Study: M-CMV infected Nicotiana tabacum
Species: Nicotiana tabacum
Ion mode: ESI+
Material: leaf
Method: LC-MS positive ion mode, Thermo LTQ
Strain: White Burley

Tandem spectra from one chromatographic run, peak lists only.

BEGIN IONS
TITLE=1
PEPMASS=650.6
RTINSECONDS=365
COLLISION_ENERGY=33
632.7 100
END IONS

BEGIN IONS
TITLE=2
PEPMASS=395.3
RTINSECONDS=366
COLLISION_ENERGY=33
153.0 100
263.9 2
264.8 27
END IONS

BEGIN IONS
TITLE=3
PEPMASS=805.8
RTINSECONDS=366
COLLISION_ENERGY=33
331.2 2
491.5 2
497.7 11
498.7 2
505.5 3
519.5 22
520.5 57
521.5 100
522.5 74
523.6 36
524.6 39
525.6 53
526.7 37
527.7 5
535.6 4
547.4 5
548.6 8
549.5 29
550.4 7
773.6 4
774.4 2
786.9 5
END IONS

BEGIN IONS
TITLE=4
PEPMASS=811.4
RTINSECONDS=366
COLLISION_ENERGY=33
417.4 100
END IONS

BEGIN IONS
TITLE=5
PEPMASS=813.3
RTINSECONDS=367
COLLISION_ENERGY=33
417.4 100
418.5 22
END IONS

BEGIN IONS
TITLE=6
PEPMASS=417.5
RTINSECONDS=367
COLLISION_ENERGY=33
174.8 5
296.2 2
304.3 5
305.2 100
306.3 5
397.4 3
399.3 7
END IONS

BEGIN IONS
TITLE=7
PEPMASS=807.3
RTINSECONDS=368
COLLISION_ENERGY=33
320.5 34
325.6 21
352.4 41
451.9 21
480.2 16
497.7 100
499.6 13
507.9 16
519.6 70
520.9 11
521.6 28
522.5 50
523.7 14
526.9 33
527.6 80
529.2 13
549.3 34
550.4 18
551.6 71
603.8 14
633.9 13
643.7 16
647.5 28
653.5 12
661.0 17
679.7 20
716.3 38
745.9 20
752.0 28
762.6 44
764.4 21
774.4 25
775.6 11
787.9 83
788.9 50
789.9 34
END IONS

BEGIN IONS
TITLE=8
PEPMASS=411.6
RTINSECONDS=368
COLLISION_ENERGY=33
185.3 6
209.1 7
226.4 6
241.0 11
244.0 6
283.2 7
295.4 10
298.2 16
313.4 11
323.1 7
336.8 17
338.7 12
340.1 8
341.6 15
343.3 20
347.1 7
351.4 6
354.3 44
355.0 9
355.7 25
360.5 8
364.8 6
365.5 7
366.3 13
375.4 14
379.3 35
383.2 7
392.5 21
393.4 100
394.4 34
395.4 47
396.4 38
397.4 35
398.4 9
409.3 10
411.5 8
END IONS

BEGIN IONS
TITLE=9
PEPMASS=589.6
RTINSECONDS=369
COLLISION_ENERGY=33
421.4 9
422.5 2
477.5 31
478.5 8
485.6 3
513.5 6
529.5 100
530.5 47
531.5 7
533.5 33
534.6 9
557.4 2
END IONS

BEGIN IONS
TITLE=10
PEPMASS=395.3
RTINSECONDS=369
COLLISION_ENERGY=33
152.1 4
152.9 100
264.4 9
265.1 21
END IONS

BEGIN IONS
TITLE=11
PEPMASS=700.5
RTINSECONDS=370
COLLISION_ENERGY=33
269.3 4
331.4 2
339.4 5
357.4 43
358.4 9
375.3 7
385.5 4
411.5 7
413.7 2
429.4 100
430.3 20
680.8 4
681.4 24
683.0 34
683.6 62
END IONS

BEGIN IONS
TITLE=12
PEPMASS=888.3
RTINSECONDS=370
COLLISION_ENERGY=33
283.0 27
593.3 5
595.7 5
597.8 3
603.5 3
604.6 3
605.7 6
627.8 3
851.9 100
852.9 23
868.5 3
869.7 6
870.8 3
END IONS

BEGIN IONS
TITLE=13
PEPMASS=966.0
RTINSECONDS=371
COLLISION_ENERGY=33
405.4 3
519.4 7
520.5 2
525.5 4
681.5 100
682.6 29
687.6 39
688.7 12
803.8 7
804.8 4
END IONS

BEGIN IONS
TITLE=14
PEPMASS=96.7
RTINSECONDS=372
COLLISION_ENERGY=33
95.9 100
96.8 31
END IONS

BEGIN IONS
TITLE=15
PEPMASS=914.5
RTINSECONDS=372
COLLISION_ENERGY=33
405.4 3
495.5 4
575.7 3
595.7 2
597.8 4
657.6 26
658.6 9
659.6 29
660.7 8
751.7 3
752.7 2
877.3 8
877.9 100
878.9 60
879.9 10
894.6 2
895.8 4
END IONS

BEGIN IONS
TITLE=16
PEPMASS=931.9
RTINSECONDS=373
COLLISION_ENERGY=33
405.5 3
491.4 7
519.5 3
653.6 100
654.5 24
681.5 47
682.6 14
769.7 8
770.8 4
END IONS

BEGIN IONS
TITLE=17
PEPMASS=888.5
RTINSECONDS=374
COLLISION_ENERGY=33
283.1 25
284.1 2
533.5 4
593.7 5
595.8 5
596.7 3
597.7 4
605.7 3
609.6 3
627.6 4
851.8 100
852.8 45
853.9 24
868.6 2
869.7 8
870.8 2
END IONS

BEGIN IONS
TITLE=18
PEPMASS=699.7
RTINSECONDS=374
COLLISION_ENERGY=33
269.3 4
339.5 3
357.4 43
374.9 6
411.6 3
429.3 100
430.6 2
681.1 9
681.7 18
END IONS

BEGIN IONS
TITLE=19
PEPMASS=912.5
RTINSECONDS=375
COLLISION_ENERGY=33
283.2 34
287.1 18
335.5 10
431.3 8
549.8 7
573.5 9
575.6 14
576.6 9
593.7 8
595.7 9
606.9 6
613.8 7
614.7 7
615.8 7
626.4 9
627.5 9
629.6 25
630.7 17
650.8 14
651.9 17
653.8 9
654.9 18
655.7 29
656.8 21
657.6 32
659.6 27
852.8 8
857.7 7
875.3 18
875.9 95
876.9 96
877.9 100
892.9 21
893.8 57
894.9 38
896.0 7
END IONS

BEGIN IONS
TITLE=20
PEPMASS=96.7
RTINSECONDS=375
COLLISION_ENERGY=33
95.2 3
95.9 100
97.0 56
END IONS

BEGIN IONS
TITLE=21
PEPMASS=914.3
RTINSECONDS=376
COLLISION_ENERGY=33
575.6 3
595.8 2
597.8 4
877.9 100
878.9 23
894.5 2
895.5 2
END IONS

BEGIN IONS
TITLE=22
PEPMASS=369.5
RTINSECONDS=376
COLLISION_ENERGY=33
121.0 14
133.0 26
135.1 63
145.1 14
147.1 57
149.1 40
159.0 14
161.0 100
163.1 22
175.1 47
179.1 15
187.2 13
189.3 63
201.3 23
203.2 58
205.2 18
215.1 46
217.2 29
219.3 30
229.3 36
233.2 75
241.2 12
242.5 22
243.2 93
245.3 17
247.3 26
257.2 69
258.4 13
259.3 64
261.2 13
271.3 20
273.3 46
285.6 17
287.3 62
299.3 16
313.4 31
END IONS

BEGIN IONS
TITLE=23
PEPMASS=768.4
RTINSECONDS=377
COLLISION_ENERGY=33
311.5 8
335.4 15
463.5 6
489.5 5
491.5 3
495.8 4
519.5 5
571.7 30
589.7 100
731.3 3
733.4 3
END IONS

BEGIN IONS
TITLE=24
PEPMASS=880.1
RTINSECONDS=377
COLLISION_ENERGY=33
505.7 7
517.6 6
522.4 8
523.6 13
525.6 7
536.7 6
541.7 9
547.9 7
551.6 10
577.7 61
578.8 30
579.8 53
580.8 16
596.9 15
597.7 100
598.7 39
599.6 28
600.5 11
601.5 11
604.5 10
605.7 58
606.7 28
607.7 16
613.7 9
622.8 9
753.8 13
768.8 6
781.8 5
782.8 5
819.7 7
843.7 10
844.6 8
847.3 6
860.8 16
861.8 43
862.9 14
END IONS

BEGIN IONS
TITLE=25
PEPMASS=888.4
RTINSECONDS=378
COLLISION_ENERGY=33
265.2 3
283.1 84
284.1 9
341.4 4
549.6 2
595.8 6
596.9 2
597.8 3
603.6 5
604.7 9
605.7 14
606.7 6
609.5 2
625.6 3
626.8 9
627.8 23
628.8 4
838.1 2
851.8 100
852.9 36
868.5 4
869.3 3
870.4 3
END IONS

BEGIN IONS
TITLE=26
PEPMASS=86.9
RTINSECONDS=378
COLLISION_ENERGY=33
86.1 6
86.9 100
END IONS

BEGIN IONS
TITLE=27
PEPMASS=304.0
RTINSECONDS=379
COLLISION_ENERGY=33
110.9 2
199.1 23
271.0 4
285.2 4
286.2 13
286.9 100
END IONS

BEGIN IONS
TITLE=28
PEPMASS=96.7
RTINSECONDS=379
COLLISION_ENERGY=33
69.0 1
96.9 100
END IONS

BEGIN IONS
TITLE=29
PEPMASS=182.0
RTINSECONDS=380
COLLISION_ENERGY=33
133.0 29
134.1 55
135.1 22
136.1 3
149.1 21
149.8 100
162.9 9
164.0 7
165.0 3
167.8 27
END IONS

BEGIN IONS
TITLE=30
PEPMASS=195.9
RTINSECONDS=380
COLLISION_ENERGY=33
163.3 17
164.0 100
177.0 3
177.9 2
181.7 5
END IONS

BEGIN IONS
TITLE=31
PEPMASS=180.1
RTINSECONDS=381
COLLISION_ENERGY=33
122.9 2
132.0 10
132.9 59
134.0 58
135.1 14
147.1 4
148.0 17
151.1 4
161.1 7
162.2 14
163.1 100
165.8 2
180.0 2
END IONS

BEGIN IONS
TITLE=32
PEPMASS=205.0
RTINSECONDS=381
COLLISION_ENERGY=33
149.1 7
159.0 2
168.9 10
169.9 29
186.1 69
187.1 100
188.0 5
END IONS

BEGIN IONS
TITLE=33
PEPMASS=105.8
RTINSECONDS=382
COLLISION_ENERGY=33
59.9 7
72.9 7
73.9 3
85.9 1
86.9 5
87.9 9
88.9 5
90.9 1
93.0 5
106.1 100
END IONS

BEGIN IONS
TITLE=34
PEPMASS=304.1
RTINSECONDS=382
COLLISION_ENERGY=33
199.1 21
270.8 3
272.0 3
285.8 7
286.9 100
END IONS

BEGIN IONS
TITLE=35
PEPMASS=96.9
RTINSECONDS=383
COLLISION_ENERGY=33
69.0 1
96.9 100
END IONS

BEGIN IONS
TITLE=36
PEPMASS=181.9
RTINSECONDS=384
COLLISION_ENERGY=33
133.1 40
134.0 82
135.1 34
136.1 4
149.1 21
149.8 100
161.9 2
163.0 13
164.0 11
165.0 4
167.9 28
END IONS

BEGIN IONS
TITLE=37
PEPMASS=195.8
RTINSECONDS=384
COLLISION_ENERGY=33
163.3 10
163.9 100
181.7 6
END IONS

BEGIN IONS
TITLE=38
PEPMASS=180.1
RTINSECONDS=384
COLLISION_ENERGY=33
132.0 15
133.1 69
134.0 53
135.1 12
146.9 4
147.9 10
150.9 5
152.1 2
161.0 8
162.1 12
163.0 100
166.0 2
END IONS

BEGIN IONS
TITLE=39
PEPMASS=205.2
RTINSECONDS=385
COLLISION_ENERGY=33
149.1 10
159.1 3
169.0 10
170.0 23
174.0 3
186.1 52
187.1 100
188.0 7
END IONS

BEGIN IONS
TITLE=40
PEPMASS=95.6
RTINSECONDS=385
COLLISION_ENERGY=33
94.9 91
95.9 100
END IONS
